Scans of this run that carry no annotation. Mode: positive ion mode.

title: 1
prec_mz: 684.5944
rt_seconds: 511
peakList:
  133.084: 34
  177.090: 20
  177.110: 27
  320.255: 23
  351.252: 21
  366.144: 19
  415.256: 18
  435.318: 18
  667.537: 100
  668.540: 42

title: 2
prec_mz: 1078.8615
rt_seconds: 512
peakList:
  115.111: 100
  173.150: 92
  184.897: 61
  196.983: 72
  347.286: 61
  918.592: 58
  1062.791: 61
  1063.857: 58
  1076.792: 69
  1077.218: 61

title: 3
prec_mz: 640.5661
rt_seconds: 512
peakList:
  133.086: 32
  265.163: 20
  341.342: 18
  367.212: 19
  371.223: 45
  385.364: 21
  429.404: 19
  453.362: 26
  623.508: 100
  624.514: 32

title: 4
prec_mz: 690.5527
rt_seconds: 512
peakList:
  125.097: 40
  175.127: 40
  241.140: 42
  307.686: 45
  319.199: 40
  373.788: 40
  461.288: 49
  669.539: 55
  686.574: 100
  687.561: 87

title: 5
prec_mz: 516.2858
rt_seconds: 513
peakList:
  105.034: 18
  109.000: 10
  137.095: 8
  145.124: 9
  177.090: 100
  231.189: 10
  313.897: 9
  377.194: 15
  477.309: 20
  513.412: 12

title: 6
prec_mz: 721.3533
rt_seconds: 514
peakList:
  105.034: 86
  111.042: 72
  115.077: 67
  173.081: 69
  177.091: 100
  276.217: 67
  323.204: 67
  335.129: 78
  413.260: 86
  640.419: 69

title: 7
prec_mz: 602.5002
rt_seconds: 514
peakList:
  133.087: 100
  336.262: 62
  355.269: 62
  356.308: 62
  399.284: 57
  425.336: 57
  455.419: 65
  582.493: 65
  586.983: 78
  599.444: 81

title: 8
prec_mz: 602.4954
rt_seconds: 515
peakList:
  202.901: 68
  217.117: 58
  242.844: 66
  255.233: 79
  269.249: 100
  273.198: 71
  378.218: 63
  450.308: 63
  566.439: 63
  582.491: 66

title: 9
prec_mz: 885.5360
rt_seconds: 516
peakList:
  141.118: 52
  227.202: 48
  242.101: 46
  337.101: 64
  509.309: 58
  545.241: 48
  745.334: 100
  763.450: 52
  882.570: 50
  883.638: 50

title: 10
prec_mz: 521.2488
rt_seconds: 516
peakList:
  105.034: 100
  107.049: 47
  121.096: 49
  123.079: 54
  178.092: 67
  197.981: 49
  227.162: 56
  477.309: 49
  480.316: 54
  503.426: 49

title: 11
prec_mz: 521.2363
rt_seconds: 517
peakList:
  95.084: 80
  125.057: 90
  259.151: 93
  265.275: 90
  322.179: 83
  461.352: 90
  468.337: 80
  477.317: 93
  478.315: 100
  498.870: 80

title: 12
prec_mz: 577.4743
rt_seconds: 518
peakList:
  173.153: 48
  227.202: 22
  272.195: 21
  289.239: 17
  568.935: 100
  569.437: 63
  569.939: 39
  570.463: 18
  571.407: 36
  575.446: 17

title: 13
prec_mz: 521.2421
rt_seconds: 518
peakList:
  105.034: 100
  177.089: 71
  185.154: 68
  282.955: 66
  414.294: 84
  441.263: 89
  466.334: 97
  478.354: 68
  485.356: 100
  519.365: 82

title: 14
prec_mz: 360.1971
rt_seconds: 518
peakList:
  105.033: 42
  106.040: 11
  109.068: 6
  163.075: 100
  164.079: 12
  165.086: 9
  271.217: 5
  325.259: 6

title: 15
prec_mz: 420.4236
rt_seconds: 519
peakList:
  133.086: 28
  149.025: 14
  150.025: 5
  151.097: 92
  172.125: 5
  231.174: 5
  293.175: 5
  341.342: 16
  403.378: 100
  404.381: 28

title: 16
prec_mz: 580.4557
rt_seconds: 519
peakList:
  173.153: 51
  568.933: 53
  569.435: 47
  569.934: 17
  571.411: 31
  571.915: 25
  577.448: 97
  577.948: 100
  578.449: 53
  578.950: 23

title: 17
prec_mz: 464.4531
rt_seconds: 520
peakList:
  113.134: 6
  133.087: 14
  177.107: 9
  195.124: 27
  243.151: 5
  313.318: 7
  341.343: 8
  447.402: 100
  448.415: 7
  449.410: 6

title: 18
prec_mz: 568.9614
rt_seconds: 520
peakList:
  115.111: 33
  173.154: 100
  174.157: 25
  231.196: 32
  233.175: 35
  241.199: 31
  269.719: 27
  272.198: 25
  298.749: 33
  299.244: 25

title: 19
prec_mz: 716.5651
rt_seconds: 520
peakList:
  177.090: 57
  227.127: 100
  228.131: 33
  377.197: 31
  397.222: 93
  415.231: 96
  416.237: 31
  511.397: 52
  681.491: 81
  682.496: 40

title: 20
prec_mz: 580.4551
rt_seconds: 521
peakList:
  173.154: 50
  568.935: 49
  569.436: 48
  569.937: 29
  571.410: 31
  571.913: 21
  577.447: 100
  577.948: 95
  578.449: 56
  578.950: 17

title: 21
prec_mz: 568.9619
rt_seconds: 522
peakList:
  115.112: 36
  173.154: 100
  175.131: 19
  231.196: 49
  233.176: 45
  243.177: 22
  269.720: 40
  270.221: 23
  298.738: 34
  327.760: 30

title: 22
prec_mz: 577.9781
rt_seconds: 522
peakList:
  115.111: 23
  117.091: 19
  173.154: 31
  231.195: 24
  233.175: 14
  568.935: 100
  569.434: 62
  569.938: 28
  571.411: 29
  571.912: 19

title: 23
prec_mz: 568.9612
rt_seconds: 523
peakList:
  115.111: 38
  173.154: 100
  174.157: 18
  214.154: 19
  231.196: 32
  233.174: 27
  243.178: 19
  269.720: 38
  272.198: 14
  298.740: 32

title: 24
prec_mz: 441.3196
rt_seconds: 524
peakList:
  107.082: 15
  115.090: 15
  157.002: 18
  175.015: 100
  176.018: 25
  233.182: 16
  239.085: 16
  299.177: 37
  309.282: 17
  401.278: 20

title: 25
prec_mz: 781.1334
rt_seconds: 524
peakList:
  117.089: 22
  173.153: 51
  233.173: 20
  255.160: 18
  255.231: 35
  291.214: 21
  337.100: 25
  365.135: 100
  366.134: 27
  367.135: 17

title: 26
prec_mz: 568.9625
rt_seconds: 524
peakList:
  115.111: 32
  173.154: 100
  231.194: 56
  233.173: 37
  270.224: 32
  272.196: 31
  289.237: 30
  298.737: 77
  301.215: 32
  365.779: 32

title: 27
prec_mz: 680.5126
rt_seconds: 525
peakList:
  327.076: 32
  337.101: 19
  365.134: 28
  377.187: 13
  383.138: 54
  439.201: 56
  495.262: 15
  663.453: 100
  664.457: 48
  665.459: 16

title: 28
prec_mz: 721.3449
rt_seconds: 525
peakList:
  105.033: 83
  105.049: 60
  177.089: 89
  255.228: 83
  343.895: 57
  378.202: 72
  473.125: 66
  685.433: 74
  717.554: 100
  718.552: 79

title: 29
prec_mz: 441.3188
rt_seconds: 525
peakList:
  105.069: 20
  175.014: 100
  176.016: 22
  177.019: 25
  178.091: 23
  299.175: 25
  307.267: 27
  309.276: 42
  315.162: 27
  439.284: 29

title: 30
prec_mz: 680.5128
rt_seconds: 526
peakList:
  327.078: 44
  365.137: 27
  383.141: 55
  384.139: 17
  439.201: 67
  495.266: 22
  607.393: 16
  663.454: 100
  664.456: 71
  665.462: 17

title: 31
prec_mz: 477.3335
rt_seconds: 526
peakList:
  105.031: 56
  125.097: 36
  149.025: 100
  177.094: 41
  197.223: 34
  269.201: 34
  277.150: 43
  368.003: 38
  378.179: 36
  435.355: 36

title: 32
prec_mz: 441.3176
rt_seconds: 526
peakList:
  91.057: 18
  159.021: 17
  175.015: 100
  235.236: 19
  263.233: 26
  306.888: 19
  307.264: 40
  308.265: 20
  315.156: 34
  399.292: 22

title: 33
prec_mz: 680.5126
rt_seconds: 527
peakList:
  251.046: 8
  327.078: 26
  365.136: 7
  383.140: 39
  439.202: 20
  495.268: 11
  607.389: 14
  663.453: 100
  664.457: 41
  665.462: 17

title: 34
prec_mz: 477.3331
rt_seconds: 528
peakList:
  105.033: 66
  167.104: 75
  167.156: 66
  177.091: 97
  191.098: 72
  239.146: 78
  297.227: 66
  320.853: 66
  337.158: 100
  475.131: 69

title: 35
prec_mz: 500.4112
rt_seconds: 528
peakList:
  105.032: 8
  108.126: 5
  175.015: 100
  177.090: 10
  178.094: 5
  193.027: 20
  315.171: 27
  315.731: 5
  316.177: 7
  455.329: 16

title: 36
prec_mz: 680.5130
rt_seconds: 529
peakList:
  327.079: 33
  328.082: 16
  383.142: 55
  384.141: 17
  439.204: 44
  495.266: 20
  607.390: 14
  663.455: 100
  664.456: 80
  665.461: 14

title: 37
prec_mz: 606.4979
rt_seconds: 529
peakList:
  115.075: 40
  115.112: 44
  117.091: 79
  173.153: 76
  231.194: 39
  385.295: 38
  597.955: 82
  598.448: 100
  598.954: 71
  599.459: 33

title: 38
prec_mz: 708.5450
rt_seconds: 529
peakList:
  327.076: 42
  365.136: 32
  383.140: 100
  384.147: 23
  439.203: 76
  440.206: 29
  495.268: 41
  663.452: 77
  664.453: 69
  665.460: 17

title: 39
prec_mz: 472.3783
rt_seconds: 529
peakList:
  104.024: 4
  149.020: 5
  174.985: 4
  175.016: 100
  176.016: 6
  193.025: 7
  300.186: 4
  315.171: 26
  455.328: 11
  456.327: 6

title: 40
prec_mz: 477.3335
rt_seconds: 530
peakList:
  149.021: 20
  175.013: 24
  177.020: 20
  177.090: 49
  189.094: 34
  193.030: 20
  337.154: 100
  338.154: 19
  355.165: 25
  389.063: 20

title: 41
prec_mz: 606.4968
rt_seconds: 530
peakList:
  117.090: 18
  173.154: 42
  231.196: 17
  233.175: 31
  597.955: 100
  598.455: 82
  598.956: 27
  599.457: 23
  600.432: 29
  600.934: 24

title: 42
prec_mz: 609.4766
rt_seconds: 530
peakList:
  115.113: 15
  173.153: 17
  597.955: 25
  598.454: 22
  598.955: 14
  600.434: 15
  606.471: 55
  606.971: 100
  607.471: 28
  607.972: 24

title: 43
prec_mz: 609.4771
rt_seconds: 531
peakList:
  173.154: 19
  423.365: 23
  597.955: 24
  598.460: 25
  598.959: 13
  600.434: 13
  606.468: 80
  606.970: 100
  607.470: 68
  607.972: 16

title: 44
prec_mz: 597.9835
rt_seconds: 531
peakList:
  112.086: 27
  115.111: 41
  117.091: 28
  141.114: 100
  173.153: 47
  231.197: 61
  233.172: 46
  270.221: 32
  327.765: 36
  596.443: 26

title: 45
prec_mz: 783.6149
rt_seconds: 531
peakList:
  115.112: 8
  117.092: 11
  173.154: 18
  365.136: 51
  366.136: 18
  772.586: 7
  780.594: 100
  781.094: 87
  781.598: 65
  782.097: 33

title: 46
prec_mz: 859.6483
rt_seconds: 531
peakList:
  176.136: 8
  250.164: 8
  298.105: 8
  315.163: 11
  441.296: 100
  442.297: 51
  443.259: 8
  443.302: 20
  481.864: 9
  857.610: 10

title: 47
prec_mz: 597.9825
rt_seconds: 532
peakList:
  115.112: 24
  117.092: 25
  141.113: 38
  173.154: 100
  231.195: 47
  233.174: 25
  243.179: 26
  270.223: 27
  298.741: 32
  347.274: 24

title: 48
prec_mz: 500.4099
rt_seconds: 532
peakList:
  105.033: 3
  175.015: 100
  176.018: 4
  177.088: 7
  193.023: 5
  315.172: 46
  316.175: 7
  455.327: 27
  456.332: 9
  457.223: 3

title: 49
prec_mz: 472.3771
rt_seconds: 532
peakList:
  97.101: 2
  175.016: 100
  176.018: 8
  193.028: 5
  277.141: 4
  315.171: 29
  316.175: 5
  455.327: 15
  456.333: 5
  457.328: 3

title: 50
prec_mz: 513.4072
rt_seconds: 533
peakList:
  105.034: 16
  123.941: 11
  129.057: 9
  175.014: 15
  177.090: 100
  288.971: 10
  329.240: 10
  377.199: 22
  494.460: 11
  511.402: 20

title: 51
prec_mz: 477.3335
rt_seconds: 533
peakList:
  121.102: 18
  149.024: 100
  177.017: 17
  177.086: 18
  187.153: 17
  277.146: 27
  336.141: 16
  337.150: 80
  338.156: 17
  475.340: 16

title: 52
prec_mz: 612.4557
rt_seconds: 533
peakList:
  115.110: 9
  173.153: 10
  214.155: 8
  600.933: 10
  601.436: 9
  608.947: 68
  609.448: 100
  609.951: 57
  610.451: 22
  610.952: 9

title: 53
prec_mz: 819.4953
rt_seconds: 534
peakList:
  155.109: 9
  175.014: 7
  195.149: 6
  237.115: 7
  352.905: 6
  365.135: 100
  366.139: 32
  367.138: 13
  478.165: 7
  817.402: 9

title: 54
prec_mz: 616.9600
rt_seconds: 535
peakList:
  141.109: 100
  201.117: 94
  295.226: 94
  309.278: 89
  313.168: 69
  608.918: 97
  611.963: 69
  612.469: 97
  614.478: 91
  615.420: 80

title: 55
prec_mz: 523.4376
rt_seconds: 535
peakList:
  105.035: 6
  107.967: 8
  125.003: 6
  145.123: 9
  243.102: 25
  255.271: 8
  316.180: 6
  367.309: 7
  383.259: 9
  521.212: 100

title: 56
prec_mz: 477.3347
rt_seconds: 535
peakList:
  105.033: 22
  141.114: 23
  141.166: 22
  149.023: 84
  150.029: 32
  337.153: 100
  338.159: 32
  339.163: 37
  442.357: 23
  463.398: 23

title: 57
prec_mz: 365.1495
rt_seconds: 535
peakList:
  149.016: 100
  164.091: 91
  180.910: 91
  195.180: 100
  243.092: 86
  346.129: 86

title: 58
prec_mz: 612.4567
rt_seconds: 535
peakList:
  173.154: 12
  214.155: 9
  600.433: 7
  600.935: 13
  601.438: 9
  608.946: 73
  609.448: 100
  609.950: 63
  610.452: 21
  610.951: 7

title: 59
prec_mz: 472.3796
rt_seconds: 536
peakList:
  149.023: 10
  175.016: 100
  176.019: 10
  193.026: 9
  277.146: 4
  315.169: 27
  316.185: 3
  429.370: 16
  455.329: 8
  456.330: 7

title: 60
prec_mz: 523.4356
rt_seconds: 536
peakList:
  105.035: 6
  233.177: 7
  243.098: 13
  290.828: 6
  383.258: 34
  384.263: 9
  479.312: 8
  505.436: 7
  507.432: 7
  521.215: 100

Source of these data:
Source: Homo sapiens
Instrument: maXis
This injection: material: skin swab
Study: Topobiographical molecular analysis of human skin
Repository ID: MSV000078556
